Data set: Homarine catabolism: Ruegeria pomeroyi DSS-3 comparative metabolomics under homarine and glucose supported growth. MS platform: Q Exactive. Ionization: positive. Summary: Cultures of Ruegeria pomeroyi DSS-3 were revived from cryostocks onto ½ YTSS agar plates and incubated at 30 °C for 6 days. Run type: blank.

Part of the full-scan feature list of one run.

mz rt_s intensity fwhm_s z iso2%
151.0975 478 1.4e5 6 - -
125.0824 478 1.4e5 4 - -
139.1428 480 3.7e5 15 - -
208.1161 480 2.5e5 16 1 -
139.0503 480 2.2e5 15 1 -
85.0766 483 3.0e5 4 - -
103.0870 483 1.4e5 4 - -
139.1428 488 4.9e5 10 1 -
268.1129 488 2.9e5 21 1 -
138.1365 488 1.5e5 16 - -
118.0654 491 2.4e5 4 - -
163.0826 493 1.6e5 15 - -
185.0646 494 8.2e5 16 1 -
145.0721 494 5.8e5 15 1 2
246.1310 495 1.6e5 20 - -
118.0655 499 2.5e5 8 - -
118.0655 503 2.5e5 10 - -
130.1592 510 1.2e6 44 - -
105.0744 517 2.3e5 32 1 -
124.8975 517 1.9e5 29 - -
126.8955 517 1.8e5 28 - -
86.0607 519 4.5e5 35 1 -
104.0710 521 5.3e6 33 - -
234.0771 521 4.8e5 35 1 7
139.0503 521 1.6e5 34 - -
62.0608 522 4.6e5 36 1 -
258.1176 522 2.8e5 15 1 -
119.0899 522 2.4e5 1014 - -
309.1010 523 2.8e5 9 1 -
155.0541 524 2.4e7 15 1 -
177.0361 524 3.8e6 15 1 -
218.0627 524 2.9e5 14 1 -
138.0277 524 2.1e5 15 - -
154.0572 525 4.6e5 14 - -
156.0515 526 2.9e5 14 - -
154.0511 526 2.1e5 14 - -
118.0865 527 4.3e6 996 1 1
193.0102 527 6.0e5 15 1 8
331.0830 527 5.5e5 11 1 -
125.1304 527 1.6e5 15 - -
100.0762 527 1.4e5 356 - -
126.1367 528 1.9e6 24 1 -
80.1317 529 6.5e5 24 1 -
125.1304 530 1.7e5 9 - -
340.1454 532 1.7e5 14 1 -
80.9485 532 1.5e5 25 - -
227.0864 534 1.2e6 11 1 -
205.1045 539 1.0e6 11 1 -
145.0721 539 3.1e5 13 1 -
133.0721 539 2.5e5 13 - -
215.0816 543 4.3e5 15 - -
122.0814 545 1.8e6 13 1 -
88.1127 547 2.2e5 29 1 -
213.0986 556 4.4e5 75 - -
212.0952 560 5.8e6 91 - -
158.1176 563 4.8e5 14 1 -
77.1098 563 3.0e5 8 - -
122.1085 565 9.4e5 14 - -
123.1147 565 4.0e6 14 1 -
77.1098 565 3.1e5 8 - -
121.1022 565 2.4e5 15 - -
194.1177 566 4.5e5 19 1 -
118.0654 567 2.7e5 7 - -
551.0620 575 4.5e5 33 - -
450.0480 575 1.6e5 36 - -
181.0376 576 1.9e5 37 - -
497.0600 579 5.1e5 36 - -
716.0617 579 4.5e5 36 - -
161.0921 579 4.6e6 13 1 -
553.0589 579 6.4e5 30 - -
503.0512 579 2.3e5 36 - -
718.0589 579 2.3e5 32 - -
662.0610 579 1.9e5 35 - -
130.0501 579 1.6e5 13 - -
144.0656 580 1.4e6 13 1 -
710.0712 580 3.1e5 36 - -
499.0571 581 6.5e5 35 - -
118.0654 581 2.9e5 21 - -
391.0533 581 2.8e5 32 - -
608.0592 581 1.8e5 32 - -
283.0499 581 1.7e5 36 - -
872.0770 581 1.4e5 28 - -
285.0469 582 2.9e5 34 - -
658.0669 582 2.4e5 34 1 -
287.0440 582 1.9e5 36 - -
656.0699 582 1.5e5 33 - -
717.0612 583 3.0e6 38 - -
709.0733 583 2.8e6 38 - -
707.0762 583 6.8e5 37 1 -
448.0509 583 4.4e5 36 1 -
874.0739 583 2.1e5 27 1 50
603.0663 583 1.6e5 32 - -
552.0604 584 7.0e5 32 - -
393.0504 584 2.8e5 36 - -
606.0620 584 2.5e5 29 - -
873.0756 584 1.7e5 26 - -
419.5520 584 1.6e5 30 - -
447.0521 584 1.4e5 32 - -
713.0672 585 6.5e6 37 1 81
711.0702 585 5.5e6 38 1 -
